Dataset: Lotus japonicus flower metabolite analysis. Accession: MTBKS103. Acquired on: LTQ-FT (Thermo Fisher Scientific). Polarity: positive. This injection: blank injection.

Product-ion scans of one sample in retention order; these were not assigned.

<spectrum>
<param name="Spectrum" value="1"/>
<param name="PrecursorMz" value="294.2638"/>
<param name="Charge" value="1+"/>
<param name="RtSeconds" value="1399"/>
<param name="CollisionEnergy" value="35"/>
<masses>173.083 249.014 250.050</masses>
<heights>2 100 13</heights>
</spectrum>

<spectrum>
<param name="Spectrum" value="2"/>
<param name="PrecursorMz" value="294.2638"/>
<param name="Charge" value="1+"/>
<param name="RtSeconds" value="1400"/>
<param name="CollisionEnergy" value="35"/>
<masses>172.967 249.023 249.999</masses>
<heights>3 100 13</heights>
</spectrum>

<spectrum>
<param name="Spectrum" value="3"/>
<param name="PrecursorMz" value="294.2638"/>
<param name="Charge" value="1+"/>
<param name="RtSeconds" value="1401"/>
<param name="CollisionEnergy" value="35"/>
<masses>173.101 249.023 250.038 250.996</masses>
<heights>2 100 14 2</heights>
</spectrum>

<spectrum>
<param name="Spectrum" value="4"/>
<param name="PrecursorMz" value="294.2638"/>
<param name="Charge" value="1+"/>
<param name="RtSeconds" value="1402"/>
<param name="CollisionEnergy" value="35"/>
<masses>172.975 249.025 249.996 251.077</masses>
<heights>3 100 13 1</heights>
</spectrum>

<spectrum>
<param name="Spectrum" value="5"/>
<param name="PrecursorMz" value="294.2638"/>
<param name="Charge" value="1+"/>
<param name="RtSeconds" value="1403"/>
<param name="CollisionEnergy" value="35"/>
<masses>173.027 249.011 250.034 251.102</masses>
<heights>2 100 14 1</heights>
</spectrum>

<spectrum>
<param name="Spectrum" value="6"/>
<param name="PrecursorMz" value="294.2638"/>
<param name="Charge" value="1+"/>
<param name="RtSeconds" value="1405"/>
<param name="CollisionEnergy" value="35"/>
<masses>173.043 249.017 249.996</masses>
<heights>2 100 13</heights>
</spectrum>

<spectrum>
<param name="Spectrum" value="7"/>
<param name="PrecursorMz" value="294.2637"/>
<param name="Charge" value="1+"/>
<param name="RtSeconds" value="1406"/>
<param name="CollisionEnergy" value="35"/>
<masses>173.018 249.033 250.028</masses>
<heights>3 100 14</heights>
</spectrum>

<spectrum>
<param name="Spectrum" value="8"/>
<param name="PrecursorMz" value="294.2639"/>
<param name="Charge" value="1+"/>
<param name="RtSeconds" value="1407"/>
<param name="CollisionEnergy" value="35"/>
<masses>173.128 249.018 250.089 251.163</masses>
<heights>3 100 16 1</heights>
</spectrum>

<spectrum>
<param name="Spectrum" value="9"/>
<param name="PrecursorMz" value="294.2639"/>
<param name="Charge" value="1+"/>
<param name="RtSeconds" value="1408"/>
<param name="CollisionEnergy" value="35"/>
<masses>172.916 249.062 250.070 251.172</masses>
<heights>2 100 15 2</heights>
</spectrum>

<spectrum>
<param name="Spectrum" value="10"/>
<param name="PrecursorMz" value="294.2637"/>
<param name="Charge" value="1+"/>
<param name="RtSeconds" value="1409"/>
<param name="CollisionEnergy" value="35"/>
<masses>173.085 249.048 250.086 251.154</masses>
<heights>2 100 12 1</heights>
</spectrum>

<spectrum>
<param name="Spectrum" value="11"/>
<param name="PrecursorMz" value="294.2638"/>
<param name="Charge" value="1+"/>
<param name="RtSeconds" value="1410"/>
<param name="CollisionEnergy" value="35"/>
<masses>173.100 249.028 250.013 251.082</masses>
<heights>2 100 15 2</heights>
</spectrum>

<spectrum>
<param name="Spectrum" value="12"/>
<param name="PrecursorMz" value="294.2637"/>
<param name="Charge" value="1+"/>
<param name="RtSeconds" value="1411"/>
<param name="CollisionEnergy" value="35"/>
<masses>172.925 249.059 250.059 251.176</masses>
<heights>2 100 16 1</heights>
</spectrum>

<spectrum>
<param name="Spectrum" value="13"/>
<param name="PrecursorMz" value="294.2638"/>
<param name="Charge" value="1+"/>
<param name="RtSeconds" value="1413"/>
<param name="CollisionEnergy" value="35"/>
<masses>172.958 249.067 250.191</masses>
<heights>3 100 12</heights>
</spectrum>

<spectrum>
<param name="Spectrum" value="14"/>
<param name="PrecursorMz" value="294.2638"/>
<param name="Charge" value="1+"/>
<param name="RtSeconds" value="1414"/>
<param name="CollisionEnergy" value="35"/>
<masses>173.159 249.016 250.009</masses>
<heights>2 100 15</heights>
</spectrum>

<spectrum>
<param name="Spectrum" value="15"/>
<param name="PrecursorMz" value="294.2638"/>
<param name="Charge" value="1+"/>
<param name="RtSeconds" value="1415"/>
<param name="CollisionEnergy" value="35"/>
<masses>172.980 248.991 250.019</masses>
<heights>3 100 13</heights>
</spectrum>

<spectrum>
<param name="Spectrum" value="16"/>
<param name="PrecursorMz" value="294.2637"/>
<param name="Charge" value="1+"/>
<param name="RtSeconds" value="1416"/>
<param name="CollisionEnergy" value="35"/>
<masses>173.072 249.017 250.007 251.000</masses>
<heights>2 100 14 1</heights>
</spectrum>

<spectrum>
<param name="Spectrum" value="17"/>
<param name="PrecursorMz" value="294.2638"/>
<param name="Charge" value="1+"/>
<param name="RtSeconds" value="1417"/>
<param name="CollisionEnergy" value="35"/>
<masses>173.052 249.004 250.035 251.118</masses>
<heights>2 100 14 1</heights>
</spectrum>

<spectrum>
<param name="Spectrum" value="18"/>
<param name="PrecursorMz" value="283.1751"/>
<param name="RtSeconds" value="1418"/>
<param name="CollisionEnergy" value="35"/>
<masses>89.037 133.042 134.024 176.993 178.129 195.195 220.967 239.117 265.049</masses>
<heights>11 21 1 15 1 4 2 100 2</heights>
</spectrum>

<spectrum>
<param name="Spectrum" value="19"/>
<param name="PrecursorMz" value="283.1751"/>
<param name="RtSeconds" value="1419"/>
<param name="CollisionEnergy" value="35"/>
<masses>89.049 90.026 133.037 134.162 176.951 178.080 195.101 221.085 239.227 265.013</masses>
<heights>18 1 33 3 27 2 6 3 100 2</heights>
</spectrum>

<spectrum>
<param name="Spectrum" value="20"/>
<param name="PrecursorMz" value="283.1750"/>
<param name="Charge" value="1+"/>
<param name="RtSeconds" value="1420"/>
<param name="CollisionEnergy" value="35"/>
<masses>89.013 90.102 133.047 134.126 177.029 178.076 195.171 221.044 239.087 264.893</masses>
<heights>26 2 53 3 39 3 12 4 100 4</heights>
</spectrum>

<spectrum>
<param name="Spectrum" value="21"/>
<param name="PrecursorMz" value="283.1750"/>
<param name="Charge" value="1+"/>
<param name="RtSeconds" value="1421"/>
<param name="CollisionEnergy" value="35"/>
<masses>88.996 90.043 133.003 134.069 177.004 177.981 195.066 221.096 239.162 265.027</masses>
<heights>36 2 73 4 55 4 14 5 100 6</heights>
</spectrum>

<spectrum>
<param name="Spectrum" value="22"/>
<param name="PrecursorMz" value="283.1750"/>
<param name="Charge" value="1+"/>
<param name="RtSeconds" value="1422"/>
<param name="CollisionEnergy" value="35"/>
<masses>89.049 90.095 133.055 134.174 176.987 178.090 195.121 221.039 239.087 265.081</masses>
<heights>56 2 100 7 75 4 18 5 98 6</heights>
</spectrum>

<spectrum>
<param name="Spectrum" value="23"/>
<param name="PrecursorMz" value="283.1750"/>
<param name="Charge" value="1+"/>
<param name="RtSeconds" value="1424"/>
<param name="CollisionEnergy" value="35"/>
<masses>89.086 133.145 134.094 177.026 178.146 195.067 220.951 222.180 239.118 265.067</masses>
<heights>44 100 7 67 7 20 7 2 90 5</heights>
</spectrum>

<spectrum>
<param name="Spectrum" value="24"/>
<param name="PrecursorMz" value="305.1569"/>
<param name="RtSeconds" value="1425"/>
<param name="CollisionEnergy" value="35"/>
<masses>159.202 198.837 259.031 260.215 263.713 264.993 268.333 285.990 287.075 288.217</masses>
<heights>4 3 16 5 29 29 7 14 100 12</heights>
</spectrum>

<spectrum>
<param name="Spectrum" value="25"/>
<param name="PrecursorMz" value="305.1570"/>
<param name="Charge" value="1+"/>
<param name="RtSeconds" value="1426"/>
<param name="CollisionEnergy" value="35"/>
<masses>175.971 212.032 236.849 257.719 261.093 264.002 265.068 287.084 288.256 289.106</masses>
<heights>26 24 27 41 82 63 100 80 52 36</heights>
</spectrum>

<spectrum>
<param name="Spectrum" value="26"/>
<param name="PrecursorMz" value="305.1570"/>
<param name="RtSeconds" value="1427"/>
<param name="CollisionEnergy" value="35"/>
<masses>210.197 247.149 258.710 263.005 263.858 270.926 281.052 286.084 287.055 288.107</masses>
<heights>9 12 20 66 39 8 21 15 100 30</heights>
</spectrum>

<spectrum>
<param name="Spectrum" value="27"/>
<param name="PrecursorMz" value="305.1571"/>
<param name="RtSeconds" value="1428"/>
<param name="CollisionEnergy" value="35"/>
<masses>199.099 217.060 261.298 263.041 263.959 264.873 280.808 285.959 286.966 287.751</masses>
<heights>16 14 26 68 42 23 24 26 100 16</heights>
</spectrum>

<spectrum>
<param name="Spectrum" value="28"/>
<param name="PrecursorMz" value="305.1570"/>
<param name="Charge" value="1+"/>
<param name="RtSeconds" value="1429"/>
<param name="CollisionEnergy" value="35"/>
<masses>236.925 244.926 258.044 259.188 262.798 263.849 264.778 280.980 286.909 289.119</masses>
<heights>17 12 11 17 32 56 19 19 100 26</heights>
</spectrum>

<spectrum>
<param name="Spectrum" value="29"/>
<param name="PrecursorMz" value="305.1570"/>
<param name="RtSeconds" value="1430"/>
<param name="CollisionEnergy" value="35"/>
<masses>261.309 262.868 263.847 265.130 268.786 277.097 280.693 287.068 288.224 289.071</masses>
<heights>36 40 54 65 14 25 21 100 38 69</heights>
</spectrum>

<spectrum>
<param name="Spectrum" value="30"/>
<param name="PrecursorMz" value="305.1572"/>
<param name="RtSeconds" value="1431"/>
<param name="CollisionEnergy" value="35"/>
<masses>188.894 216.946 222.908 259.044 261.139 262.978 263.965 264.990 281.175 287.348</masses>
<heights>30 37 39 25 36 50 100 82 26 85</heights>
</spectrum>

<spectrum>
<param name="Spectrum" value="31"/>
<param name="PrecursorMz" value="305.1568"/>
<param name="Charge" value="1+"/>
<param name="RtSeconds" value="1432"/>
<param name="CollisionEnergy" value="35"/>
<masses>258.178 259.167 260.194 261.226 263.096 264.057 282.753 286.342 287.144 288.099</masses>
<heights>13 26 12 34 54 82 11 22 100 13</heights>
</spectrum>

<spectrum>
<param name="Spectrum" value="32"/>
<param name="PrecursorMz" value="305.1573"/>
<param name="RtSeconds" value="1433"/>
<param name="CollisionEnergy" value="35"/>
<masses>244.753 259.206 261.222 264.783 280.962 286.150 287.010 288.024 288.969 294.342</masses>
<heights>23 35 45 21 20 43 100 18 25 19</heights>
</spectrum>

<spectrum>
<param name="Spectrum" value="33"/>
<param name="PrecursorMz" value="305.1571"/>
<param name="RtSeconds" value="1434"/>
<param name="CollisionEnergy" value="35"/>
<masses>259.234 261.211 262.816 263.711 265.084 280.822 281.866 286.280 287.069 288.329</masses>
<heights>24 26 47 26 41 18 30 70 100 18</heights>
</spectrum>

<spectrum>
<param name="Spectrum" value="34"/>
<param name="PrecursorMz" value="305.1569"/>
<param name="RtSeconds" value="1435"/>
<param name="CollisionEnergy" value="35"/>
<masses>191.001 259.104 261.105 262.784 263.711 264.955 280.999 282.169 286.861 289.112</masses>
<heights>12 15 8 41 24 13 7 7 100 12</heights>
</spectrum>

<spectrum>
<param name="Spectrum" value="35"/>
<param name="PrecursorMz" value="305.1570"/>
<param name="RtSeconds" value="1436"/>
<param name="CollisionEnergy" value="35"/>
<masses>151.108 185.097 258.017 259.995 261.243 263.797 265.017 286.307 287.025 288.840</masses>
<heights>6 8 13 5 15 100 15 10 19 60</heights>
</spectrum>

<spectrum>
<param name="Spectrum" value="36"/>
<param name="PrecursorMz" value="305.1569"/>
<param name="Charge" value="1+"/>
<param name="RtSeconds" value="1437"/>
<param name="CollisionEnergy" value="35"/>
<masses>259.015 261.148 263.057 263.980 265.117 280.942 286.123 286.928 288.296 288.907</masses>
<heights>20 17 80 100 30 23 17 86 33 35</heights>
</spectrum>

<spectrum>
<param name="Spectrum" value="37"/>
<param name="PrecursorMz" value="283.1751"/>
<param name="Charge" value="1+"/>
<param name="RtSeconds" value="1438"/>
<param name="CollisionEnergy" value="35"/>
<masses>89.122 90.047 133.015 134.108 176.957 178.021 195.087 221.016 239.115 264.962</masses>
<heights>21 1 43 2 34 2 9 2 100 3</heights>
</spectrum>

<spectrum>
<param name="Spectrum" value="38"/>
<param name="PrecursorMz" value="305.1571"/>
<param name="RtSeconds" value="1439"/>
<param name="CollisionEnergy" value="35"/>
<masses>217.223 230.945 259.217 261.168 262.906 263.897 264.990 285.975 286.982 288.074</masses>
<heights>9 8 31 13 53 35 32 19 100 10</heights>
</spectrum>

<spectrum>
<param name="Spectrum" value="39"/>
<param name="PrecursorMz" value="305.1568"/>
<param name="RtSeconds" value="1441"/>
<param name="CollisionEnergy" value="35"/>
<masses>236.842 258.940 261.215 262.066 262.787 263.905 265.038 287.272 288.050 289.017</masses>
<heights>24 25 25 24 98 65 26 100 64 52</heights>
</spectrum>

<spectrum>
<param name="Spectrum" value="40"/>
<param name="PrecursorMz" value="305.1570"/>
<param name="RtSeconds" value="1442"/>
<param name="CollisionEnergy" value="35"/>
<masses>258.263 262.137 262.922 263.909 264.947 269.206 285.803 286.971 288.169 289.000</masses>
<heights>9 12 28 48 9 8 25 100 17 12</heights>
</spectrum>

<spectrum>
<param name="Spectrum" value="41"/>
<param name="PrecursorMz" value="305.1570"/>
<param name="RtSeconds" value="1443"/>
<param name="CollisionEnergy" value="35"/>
<masses>100.076 259.016 260.147 262.990 264.012 264.954 285.766 286.875 288.006 289.029</masses>
<heights>11 22 12 40 26 20 9 100 29 35</heights>
</spectrum>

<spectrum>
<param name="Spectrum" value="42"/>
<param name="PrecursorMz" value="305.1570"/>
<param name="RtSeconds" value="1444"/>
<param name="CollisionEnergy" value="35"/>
<masses>258.957 262.274 263.007 263.957 265.094 280.910 285.980 287.041 288.151 289.160</masses>
<heights>17 12 39 29 14 11 14 100 16 21</heights>
</spectrum>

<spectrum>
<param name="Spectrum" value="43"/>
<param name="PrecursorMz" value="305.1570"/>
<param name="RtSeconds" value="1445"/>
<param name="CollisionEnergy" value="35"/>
<masses>259.111 260.051 261.132 262.867 263.820 264.956 280.717 286.061 287.004 288.095</masses>
<heights>19 18 15 37 23 25 20 28 100 19</heights>
</spectrum>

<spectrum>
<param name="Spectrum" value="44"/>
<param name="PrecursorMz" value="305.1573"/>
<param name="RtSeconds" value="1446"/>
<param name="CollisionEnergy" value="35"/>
<masses>259.167 261.154 262.780 263.853 265.000 285.940 286.997 288.081 288.961 305.161</masses>
<heights>15 18 40 34 21 20 100 15 15 51</heights>
</spectrum>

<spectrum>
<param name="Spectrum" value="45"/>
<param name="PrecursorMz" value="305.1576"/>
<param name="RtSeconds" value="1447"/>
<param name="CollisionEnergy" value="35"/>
<masses>258.098 259.080 262.863 263.735 264.924 269.103 286.046 286.938 287.990 288.991</masses>
<heights>23 37 58 43 56 11 34 100 26 16</heights>
</spectrum>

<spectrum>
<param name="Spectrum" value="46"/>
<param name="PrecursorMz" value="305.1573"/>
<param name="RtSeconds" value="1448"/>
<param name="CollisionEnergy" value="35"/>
<masses>199.130 240.929 258.043 259.123 261.165 262.919 263.864 265.003 286.964 288.908</masses>
<heights>12 14 8 23 18 66 42 34 100 17</heights>
</spectrum>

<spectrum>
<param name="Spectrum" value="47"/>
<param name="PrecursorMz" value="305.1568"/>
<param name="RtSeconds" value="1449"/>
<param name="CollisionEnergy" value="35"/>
<masses>259.040 259.855 261.103 262.916 263.946 265.014 286.268 286.974 287.998 289.060</masses>
<heights>30 13 21 49 50 21 40 100 42 21</heights>
</spectrum>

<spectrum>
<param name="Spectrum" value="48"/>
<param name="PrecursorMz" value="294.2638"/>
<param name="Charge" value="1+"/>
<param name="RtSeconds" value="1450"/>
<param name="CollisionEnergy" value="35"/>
<masses>173.174 249.012 250.005 251.147</masses>
<heights>2 100 17 1</heights>
</spectrum>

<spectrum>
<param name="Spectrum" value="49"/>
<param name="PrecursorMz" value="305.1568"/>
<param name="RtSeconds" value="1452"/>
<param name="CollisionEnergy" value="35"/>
<masses>258.916 259.996 260.949 262.921 263.850 264.952 286.015 286.794 288.085 288.918</masses>
<heights>35 12 23 47 57 31 23 100 25 12</heights>
</spectrum>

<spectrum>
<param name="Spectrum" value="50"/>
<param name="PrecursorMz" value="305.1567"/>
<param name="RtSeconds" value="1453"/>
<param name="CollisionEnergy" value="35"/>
<masses>231.954 245.023 259.047 260.126 262.900 263.929 264.972 287.058 287.938 289.109</masses>
<heights>14 9 39 11 25 69 40 100 24 36</heights>
</spectrum>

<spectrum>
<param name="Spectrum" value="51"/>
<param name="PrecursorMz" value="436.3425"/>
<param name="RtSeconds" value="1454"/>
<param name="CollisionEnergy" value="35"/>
<masses>149.011 278.919 390.880 391.932 394.779 416.944</masses>
<heights>2 1 100 11 1 1</heights>
</spectrum>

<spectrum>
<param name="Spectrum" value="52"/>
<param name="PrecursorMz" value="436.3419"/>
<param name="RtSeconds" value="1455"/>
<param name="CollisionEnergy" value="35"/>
<masses>149.130 279.111 390.962 391.973 417.116 418.073</masses>
<heights>2 1 100 9 1 1</heights>
</spectrum>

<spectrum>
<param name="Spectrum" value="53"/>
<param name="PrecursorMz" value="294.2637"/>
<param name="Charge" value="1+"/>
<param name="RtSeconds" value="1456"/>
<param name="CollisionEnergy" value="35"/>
<masses>173.029 249.005 250.015 250.970</masses>
<heights>3 100 18 2</heights>
</spectrum>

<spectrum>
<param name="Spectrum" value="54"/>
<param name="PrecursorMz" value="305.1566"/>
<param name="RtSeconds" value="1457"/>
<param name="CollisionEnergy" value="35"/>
<masses>241.253 259.087 259.917 262.921 263.849 264.987 276.964 287.132 288.229 289.090</masses>
<heights>28 33 27 58 80 47 15 100 23 80</heights>
</spectrum>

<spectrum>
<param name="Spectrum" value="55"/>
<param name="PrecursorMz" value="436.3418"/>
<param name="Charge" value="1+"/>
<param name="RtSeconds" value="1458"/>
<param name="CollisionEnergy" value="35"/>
<masses>149.097 278.967 390.963 392.049</masses>
<heights>2 1 100 8</heights>
</spectrum>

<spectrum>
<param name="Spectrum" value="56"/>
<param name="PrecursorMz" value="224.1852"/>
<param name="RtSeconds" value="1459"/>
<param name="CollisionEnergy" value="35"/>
<masses>176.990 197.215 207.082 208.106</masses>
<heights>1 2 100 2</heights>
</spectrum>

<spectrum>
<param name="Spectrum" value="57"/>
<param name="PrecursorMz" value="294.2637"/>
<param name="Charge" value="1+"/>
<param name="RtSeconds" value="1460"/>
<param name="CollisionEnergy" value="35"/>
<masses>173.106 249.010 250.017</masses>
<heights>2 100 16</heights>
</spectrum>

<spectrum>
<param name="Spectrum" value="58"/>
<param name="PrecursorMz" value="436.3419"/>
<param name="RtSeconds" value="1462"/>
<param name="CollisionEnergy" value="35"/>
<masses>149.080 389.250 390.879 392.078 394.808 417.069</masses>
<heights>2 1 100 9 1 1</heights>
</spectrum>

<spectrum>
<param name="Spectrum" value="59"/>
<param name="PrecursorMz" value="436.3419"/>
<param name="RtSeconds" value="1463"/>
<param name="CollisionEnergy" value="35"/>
<masses>149.130 388.854 390.948 392.060 417.095 418.014 419.055</masses>
<heights>3 1 100 10 1 1 1</heights>
</spectrum>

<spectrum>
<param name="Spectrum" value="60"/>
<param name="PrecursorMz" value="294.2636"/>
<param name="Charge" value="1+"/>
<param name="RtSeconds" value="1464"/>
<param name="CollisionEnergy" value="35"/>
<masses>173.153 249.064 250.101 251.072</masses>
<heights>3 100 15 1</heights>
</spectrum>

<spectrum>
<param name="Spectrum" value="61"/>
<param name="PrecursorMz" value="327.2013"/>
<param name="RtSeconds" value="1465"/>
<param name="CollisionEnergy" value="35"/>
<masses>133.075 177.098 221.084 239.234 283.196</masses>
<heights>6 4 1 2 100</heights>
</spectrum>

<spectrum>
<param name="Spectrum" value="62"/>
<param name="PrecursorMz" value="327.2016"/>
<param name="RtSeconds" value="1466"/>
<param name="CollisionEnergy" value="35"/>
<masses>133.062 177.117 221.037 239.214 283.141</masses>
<heights>9 4 2 2 100</heights>
</spectrum>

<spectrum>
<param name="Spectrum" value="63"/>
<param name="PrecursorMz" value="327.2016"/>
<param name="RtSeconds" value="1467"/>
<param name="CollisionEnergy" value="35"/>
<masses>133.053 177.137 221.008 239.119 283.132</masses>
<heights>11 5 2 3 100</heights>
</spectrum>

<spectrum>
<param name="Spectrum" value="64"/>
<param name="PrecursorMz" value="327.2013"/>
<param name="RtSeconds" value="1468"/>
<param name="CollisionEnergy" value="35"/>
<masses>133.071 177.090 221.026 239.191 283.105 284.754</masses>
<heights>10 5 2 2 100 1</heights>
</spectrum>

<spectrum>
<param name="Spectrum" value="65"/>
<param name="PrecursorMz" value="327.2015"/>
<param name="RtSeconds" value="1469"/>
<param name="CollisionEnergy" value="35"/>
<masses>133.063 176.984 221.099 239.177 283.069 309.132</masses>
<heights>14 6 3 3 100 1</heights>
</spectrum>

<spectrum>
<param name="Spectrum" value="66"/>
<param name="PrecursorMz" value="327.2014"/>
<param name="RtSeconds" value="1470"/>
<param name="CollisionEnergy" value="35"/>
<masses>132.980 176.999 221.125 239.207 283.054 309.105</masses>
<heights>17 8 4 4 100 2</heights>
</spectrum>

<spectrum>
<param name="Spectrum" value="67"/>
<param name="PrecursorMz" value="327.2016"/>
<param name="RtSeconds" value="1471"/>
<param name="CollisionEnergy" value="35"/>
<masses>133.032 177.009 195.127 221.077 239.185 283.118 309.006</masses>
<heights>27 11 1 5 4 100 2</heights>
</spectrum>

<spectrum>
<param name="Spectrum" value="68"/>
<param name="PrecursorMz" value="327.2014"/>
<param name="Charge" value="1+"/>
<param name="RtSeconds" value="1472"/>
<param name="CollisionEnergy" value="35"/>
<masses>133.057 134.173 177.046 178.049 221.015 239.117 265.006 283.116 309.134</masses>
<heights>27 2 11 1 5 5 1 100 2</heights>
</spectrum>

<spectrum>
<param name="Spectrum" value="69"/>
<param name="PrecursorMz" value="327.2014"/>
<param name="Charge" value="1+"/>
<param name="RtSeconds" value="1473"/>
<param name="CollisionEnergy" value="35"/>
<masses>133.103 177.103 178.162 220.996 239.089 265.011 283.137 308.991</masses>
<heights>28 12 1 6 5 1 100 2</heights>
</spectrum>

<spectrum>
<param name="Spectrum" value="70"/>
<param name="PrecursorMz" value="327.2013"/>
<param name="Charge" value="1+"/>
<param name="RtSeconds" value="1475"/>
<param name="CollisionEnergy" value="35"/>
<masses>133.045 134.131 176.976 195.178 221.142 239.097 240.302 265.179 283.115 309.067</masses>
<heights>41 2 17 1 9 7 2 2 100 3</heights>
</spectrum>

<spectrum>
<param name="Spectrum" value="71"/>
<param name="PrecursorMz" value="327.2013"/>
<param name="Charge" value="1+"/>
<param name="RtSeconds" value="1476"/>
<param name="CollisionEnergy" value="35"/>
<masses>133.067 134.071 176.990 195.237 221.179 239.127 250.985 265.184 283.148 309.077</masses>
<heights>39 2 17 2 7 8 1 1 100 4</heights>
</spectrum>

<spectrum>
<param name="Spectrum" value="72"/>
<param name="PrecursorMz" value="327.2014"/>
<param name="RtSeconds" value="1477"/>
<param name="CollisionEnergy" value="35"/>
<masses>133.088 133.985 175.118 177.038 221.027 239.075 265.066 283.151 309.123</masses>
<heights>38 2 1 16 7 10 3 100 3</heights>
</spectrum>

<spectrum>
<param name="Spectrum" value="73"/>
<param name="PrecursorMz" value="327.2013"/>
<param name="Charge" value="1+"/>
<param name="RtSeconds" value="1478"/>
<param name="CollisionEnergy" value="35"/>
<masses>133.043 133.948 177.084 221.073 239.027 240.190 265.179 283.172 309.144</masses>
<heights>47 3 20 9 7 1 1 100 3</heights>
</spectrum>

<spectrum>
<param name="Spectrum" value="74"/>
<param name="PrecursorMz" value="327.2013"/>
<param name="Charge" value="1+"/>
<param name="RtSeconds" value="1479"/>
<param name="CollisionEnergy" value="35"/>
<masses>133.078 134.086 177.102 195.063 221.108 222.127 239.186 265.036 283.111 308.957</masses>
<heights>39 2 16 1 10 1 7 2 100 3</heights>
</spectrum>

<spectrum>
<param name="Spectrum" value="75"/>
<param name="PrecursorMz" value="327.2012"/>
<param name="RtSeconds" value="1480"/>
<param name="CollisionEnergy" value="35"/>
<masses>133.149 177.043 195.145 221.116 239.166 251.066 265.064 283.233 304.801 309.145</masses>
<heights>34 15 1 6 8 1 2 100 1 4</heights>
</spectrum>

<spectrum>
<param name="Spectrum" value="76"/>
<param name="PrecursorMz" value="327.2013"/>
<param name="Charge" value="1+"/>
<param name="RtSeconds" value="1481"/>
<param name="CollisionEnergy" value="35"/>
<masses>133.009 134.066 177.113 195.110 221.131 239.167 265.136 283.090 308.990</masses>
<heights>34 2 13 1 6 7 1 100 3</heights>
</spectrum>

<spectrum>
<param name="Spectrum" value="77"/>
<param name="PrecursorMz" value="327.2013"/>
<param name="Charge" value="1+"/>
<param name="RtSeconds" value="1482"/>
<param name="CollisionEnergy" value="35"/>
<masses>133.051 134.041 177.130 195.167 221.060 239.137 265.138 283.078 309.046</masses>
<heights>30 2 14 1 7 5 1 100 2</heights>
</spectrum>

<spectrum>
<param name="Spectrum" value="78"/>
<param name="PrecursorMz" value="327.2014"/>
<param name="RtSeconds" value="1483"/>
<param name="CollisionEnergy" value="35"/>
<masses>133.030 134.128 176.993 220.985 239.162 265.046 283.143 285.037 309.065</masses>
<heights>23 1 12 4 5 1 100 1 2</heights>
</spectrum>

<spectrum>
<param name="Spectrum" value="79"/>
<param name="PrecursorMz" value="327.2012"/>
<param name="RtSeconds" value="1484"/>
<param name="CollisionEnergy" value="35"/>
<masses>133.048 176.998 221.071 239.207 283.117 309.014</masses>
<heights>18 9 4 4 100 2</heights>
</spectrum>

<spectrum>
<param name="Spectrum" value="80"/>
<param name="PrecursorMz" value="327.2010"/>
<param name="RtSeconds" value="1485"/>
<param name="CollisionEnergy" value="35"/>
<masses>132.991 134.069 177.000 221.121 239.100 250.990 264.941 283.089 309.144</masses>
<heights>15 1 7 2 3 1 1 100 1</heights>
</spectrum>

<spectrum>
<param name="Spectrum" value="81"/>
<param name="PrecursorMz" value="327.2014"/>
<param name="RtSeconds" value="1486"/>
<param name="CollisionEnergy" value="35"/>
<masses>133.071 177.032 221.036 239.114 283.062 284.788</masses>
<heights>10 5 2 2 100 1</heights>
</spectrum>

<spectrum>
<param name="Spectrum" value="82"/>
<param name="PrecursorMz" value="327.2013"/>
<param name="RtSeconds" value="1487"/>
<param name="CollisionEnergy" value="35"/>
<masses>133.014 177.053 221.081 239.160 283.115 285.219</masses>
<heights>8 4 1 1 100 1</heights>
</spectrum>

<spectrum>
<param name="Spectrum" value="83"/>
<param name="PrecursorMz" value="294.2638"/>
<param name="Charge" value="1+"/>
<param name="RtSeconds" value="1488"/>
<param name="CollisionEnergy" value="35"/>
<masses>173.034 249.016 250.002 251.039</masses>
<heights>2 100 14 1</heights>
</spectrum>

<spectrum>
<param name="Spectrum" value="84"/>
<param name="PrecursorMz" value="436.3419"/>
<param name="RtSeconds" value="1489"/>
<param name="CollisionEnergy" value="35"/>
<masses>149.111 278.908 388.997 390.992 392.004 416.934</masses>
<heights>2 2 1 100 9 2</heights>
</spectrum>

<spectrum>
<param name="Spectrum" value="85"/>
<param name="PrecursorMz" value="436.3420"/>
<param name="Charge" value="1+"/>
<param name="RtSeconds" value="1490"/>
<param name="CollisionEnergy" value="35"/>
<masses>149.066 260.143 279.103 389.002 390.935 392.010 394.727 417.072 418.040</masses>
<heights>2 2 2 2 100 9 1 2 2</heights>
</spectrum>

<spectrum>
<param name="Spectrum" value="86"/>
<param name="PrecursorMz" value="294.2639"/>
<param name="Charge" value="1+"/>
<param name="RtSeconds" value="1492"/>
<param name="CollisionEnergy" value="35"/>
<masses>173.025 248.973 250.028</masses>
<heights>2 100 15</heights>
</spectrum>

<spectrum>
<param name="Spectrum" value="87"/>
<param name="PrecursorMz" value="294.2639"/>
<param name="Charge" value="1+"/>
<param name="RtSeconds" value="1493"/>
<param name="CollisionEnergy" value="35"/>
<masses>173.009 249.070 250.058</masses>
<heights>2 100 15</heights>
</spectrum>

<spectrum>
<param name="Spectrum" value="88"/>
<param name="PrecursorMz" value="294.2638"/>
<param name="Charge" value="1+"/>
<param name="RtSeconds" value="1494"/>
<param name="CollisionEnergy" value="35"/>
<masses>173.083 249.002 250.031</masses>
<heights>2 100 14</heights>
</spectrum>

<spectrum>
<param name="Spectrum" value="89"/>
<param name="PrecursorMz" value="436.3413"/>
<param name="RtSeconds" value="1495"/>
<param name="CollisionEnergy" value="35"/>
<masses>149.082 260.725 278.932 390.957 392.062 394.901 417.002</masses>
<heights>3 1 2 100 10 1 1</heights>
</spectrum>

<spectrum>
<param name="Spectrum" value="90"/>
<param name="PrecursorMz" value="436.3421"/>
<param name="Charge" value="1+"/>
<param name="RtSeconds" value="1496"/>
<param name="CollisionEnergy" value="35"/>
<masses>149.038 279.079 390.932 391.975 394.895 417.024</masses>
<heights>2 2 100 11 1 1</heights>
</spectrum>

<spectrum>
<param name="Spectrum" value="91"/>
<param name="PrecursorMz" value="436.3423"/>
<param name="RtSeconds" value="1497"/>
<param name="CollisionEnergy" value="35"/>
<masses>149.029 278.900 388.842 390.989 392.024 417.010</masses>
<heights>2 2 2 100 9 1</heights>
</spectrum>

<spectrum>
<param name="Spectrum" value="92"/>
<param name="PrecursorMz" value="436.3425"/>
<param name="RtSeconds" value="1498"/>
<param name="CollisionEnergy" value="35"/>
<masses>148.920 279.018 390.985 391.961 417.163 418.106</masses>
<heights>3 2 100 11 1 1</heights>
</spectrum>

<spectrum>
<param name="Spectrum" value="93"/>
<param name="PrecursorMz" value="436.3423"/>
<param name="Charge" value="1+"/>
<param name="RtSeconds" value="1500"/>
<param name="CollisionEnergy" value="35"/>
<masses>149.114 260.797 279.040 390.912 392.122 394.721 416.960</masses>
<heights>2 1 2 100 8 1 2</heights>
</spectrum>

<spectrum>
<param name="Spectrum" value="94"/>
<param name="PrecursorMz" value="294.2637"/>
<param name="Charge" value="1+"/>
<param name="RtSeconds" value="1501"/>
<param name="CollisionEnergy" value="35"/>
<masses>173.066 248.998 249.995 250.998</masses>
<heights>3 100 16 1</heights>
</spectrum>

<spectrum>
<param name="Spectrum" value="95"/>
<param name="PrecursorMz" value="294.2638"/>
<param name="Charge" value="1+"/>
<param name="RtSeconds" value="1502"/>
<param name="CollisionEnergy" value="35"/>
<masses>173.073 248.995 250.034 251.052</masses>
<heights>2 100 15 1</heights>
</spectrum>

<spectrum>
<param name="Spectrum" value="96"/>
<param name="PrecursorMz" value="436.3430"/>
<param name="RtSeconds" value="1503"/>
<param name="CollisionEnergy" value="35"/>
<masses>149.052 279.082 388.960 390.920 392.036 394.962 417.058 419.013</masses>
<heights>2 2 1 100 9 1 3 1</heights>
</spectrum>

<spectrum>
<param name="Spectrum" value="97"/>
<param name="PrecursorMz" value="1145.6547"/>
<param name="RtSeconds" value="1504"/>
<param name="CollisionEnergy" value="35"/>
<masses>752.906 814.770 815.628 858.012 917.659 1007.607 1008.530 1051.808 1072.139 1128.463</masses>
<heights>40 29 33 14 26 18 24 76 43 100</heights>
</spectrum>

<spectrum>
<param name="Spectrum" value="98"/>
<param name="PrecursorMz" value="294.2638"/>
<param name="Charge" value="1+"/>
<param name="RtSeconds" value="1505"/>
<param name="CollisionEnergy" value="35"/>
<masses>173.038 249.064 250.085</masses>
<heights>3 100 14</heights>
</spectrum>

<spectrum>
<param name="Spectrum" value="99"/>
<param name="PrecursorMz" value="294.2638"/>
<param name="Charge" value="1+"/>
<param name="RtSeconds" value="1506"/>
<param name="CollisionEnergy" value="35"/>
<masses>173.098 249.016 250.020</masses>
<heights>2 100 16</heights>
</spectrum>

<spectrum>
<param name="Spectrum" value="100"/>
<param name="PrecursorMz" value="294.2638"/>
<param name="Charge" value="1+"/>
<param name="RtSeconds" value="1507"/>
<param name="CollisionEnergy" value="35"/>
<masses>173.001 249.089 250.026</masses>
<heights>2 100 13</heights>
</spectrum>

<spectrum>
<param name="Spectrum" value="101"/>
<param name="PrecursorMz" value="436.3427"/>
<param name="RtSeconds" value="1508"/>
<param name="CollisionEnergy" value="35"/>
<masses>149.121 278.987 388.797 390.959 392.134 394.938 416.962 419.139</masses>
<heights>2 2 2 100 9 1 2 1</heights>
</spectrum>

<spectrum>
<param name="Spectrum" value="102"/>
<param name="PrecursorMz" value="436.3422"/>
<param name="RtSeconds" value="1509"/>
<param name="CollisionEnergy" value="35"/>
<masses>149.020 390.923 391.932 416.957 419.012</masses>
<heights>3 100 10 2 1</heights>
</spectrum>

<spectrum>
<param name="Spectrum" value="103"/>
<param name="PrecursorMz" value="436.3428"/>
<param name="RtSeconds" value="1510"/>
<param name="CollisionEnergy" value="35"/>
<masses>149.056 278.981 388.980 390.996 391.984 416.971 418.022</masses>
<heights>3 2 1 100 10 1 1</heights>
</spectrum>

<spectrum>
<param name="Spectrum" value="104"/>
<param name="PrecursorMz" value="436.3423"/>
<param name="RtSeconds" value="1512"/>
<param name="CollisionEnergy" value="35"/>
<masses>148.968 278.950 390.926 391.974 416.954 417.969 418.979</masses>
<heights>3 2 100 10 3 1 2</heights>
</spectrum>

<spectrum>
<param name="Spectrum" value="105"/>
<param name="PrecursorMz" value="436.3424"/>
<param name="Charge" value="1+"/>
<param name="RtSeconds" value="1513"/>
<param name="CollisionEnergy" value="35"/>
<masses>149.022 279.053 288.980 390.968 391.978 393.812 395.406 417.000 418.995</masses>
<heights>2 2 1 100 8 1 1 2 1</heights>
</spectrum>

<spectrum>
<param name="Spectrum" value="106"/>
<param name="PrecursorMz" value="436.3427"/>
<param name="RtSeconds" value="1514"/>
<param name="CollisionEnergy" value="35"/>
<masses>149.122 390.903 391.957 417.031 418.944</masses>
<heights>2 100 7 1 1</heights>
</spectrum>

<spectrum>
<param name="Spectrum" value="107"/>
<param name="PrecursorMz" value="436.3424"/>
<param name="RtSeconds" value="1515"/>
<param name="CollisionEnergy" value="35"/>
<masses>149.140 260.769 279.017 389.020 390.995 392.118 394.865 417.000 419.166</masses>
<heights>2 2 2 2 100 9 1 2 2</heights>
</spectrum>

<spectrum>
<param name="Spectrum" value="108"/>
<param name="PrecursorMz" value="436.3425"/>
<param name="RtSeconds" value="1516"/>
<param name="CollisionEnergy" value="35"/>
<masses>149.093 278.957 390.898 391.979 419.076</masses>
<heights>2 2 100 8 1</heights>
</spectrum>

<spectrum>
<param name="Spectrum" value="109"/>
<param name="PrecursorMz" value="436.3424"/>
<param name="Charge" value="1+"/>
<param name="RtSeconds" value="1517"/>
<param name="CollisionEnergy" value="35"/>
<masses>149.070 279.062 390.934 392.026 394.911 416.989 418.054</masses>
<heights>2 3 100 10 1 2 1</heights>
</spectrum>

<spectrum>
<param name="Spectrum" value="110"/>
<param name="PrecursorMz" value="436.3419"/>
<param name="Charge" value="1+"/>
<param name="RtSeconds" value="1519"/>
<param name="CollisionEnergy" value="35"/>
<masses>149.020 278.859 388.875 390.925 391.956 394.969 416.918</masses>
<heights>2 2 1 100 10 1 1</heights>
</spectrum>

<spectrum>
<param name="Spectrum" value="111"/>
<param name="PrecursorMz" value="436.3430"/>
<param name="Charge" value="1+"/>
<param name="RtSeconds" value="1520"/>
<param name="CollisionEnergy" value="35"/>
<masses>149.058 390.909 392.066 416.970 418.111</masses>
<heights>2 100 9 1 1</heights>
</spectrum>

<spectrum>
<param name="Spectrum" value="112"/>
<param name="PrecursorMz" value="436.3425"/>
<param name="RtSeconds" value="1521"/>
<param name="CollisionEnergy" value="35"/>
<masses>149.028 260.786 278.990 390.908 391.970 394.453 417.001 417.981</masses>
<heights>3 1 2 100 9 1 3 2</heights>
</spectrum>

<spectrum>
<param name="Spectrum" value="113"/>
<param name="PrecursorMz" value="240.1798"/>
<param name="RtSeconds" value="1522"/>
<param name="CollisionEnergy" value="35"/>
<masses>90.117 133.056 134.104 151.117 176.985 195.063 196.177 220.970 223.149</masses>
<heights>1 40 2 4 7 100 8 2 2</heights>
</spectrum>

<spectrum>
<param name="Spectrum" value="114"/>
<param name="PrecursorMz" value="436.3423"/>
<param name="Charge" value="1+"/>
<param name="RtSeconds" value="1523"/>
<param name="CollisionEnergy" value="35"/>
<masses>148.991 388.967 390.897 391.924 417.023 419.267</masses>
<heights>2 1 100 9 2 2</heights>
</spectrum>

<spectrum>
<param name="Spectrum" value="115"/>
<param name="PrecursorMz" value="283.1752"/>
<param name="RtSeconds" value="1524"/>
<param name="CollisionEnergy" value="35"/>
<masses>89.068 133.094 176.996 178.149 195.155 221.099 239.074</masses>
<heights>8 14 11 1 3 2 100</heights>
</spectrum>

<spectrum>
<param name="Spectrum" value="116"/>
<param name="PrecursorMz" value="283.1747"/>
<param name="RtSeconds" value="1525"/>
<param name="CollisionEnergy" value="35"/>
<masses>88.976 133.030 177.011 195.137 239.151 265.133</masses>
<heights>8 16 11 3 100 2</heights>
</spectrum>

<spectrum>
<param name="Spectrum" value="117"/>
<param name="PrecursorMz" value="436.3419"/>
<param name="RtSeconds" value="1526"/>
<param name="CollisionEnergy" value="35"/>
<masses>149.121 278.745 388.930 390.921 392.074 417.043 417.962 419.141</masses>
<heights>2 1 1 100 9 2 1 1</heights>
</spectrum>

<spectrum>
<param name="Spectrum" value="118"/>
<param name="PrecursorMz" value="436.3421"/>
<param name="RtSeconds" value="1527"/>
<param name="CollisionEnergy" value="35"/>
<masses>149.080 167.064 260.219 260.851 278.946 390.908 391.980 417.046</masses>
<heights>3 1 1 2 1 100 9 1</heights>
</spectrum>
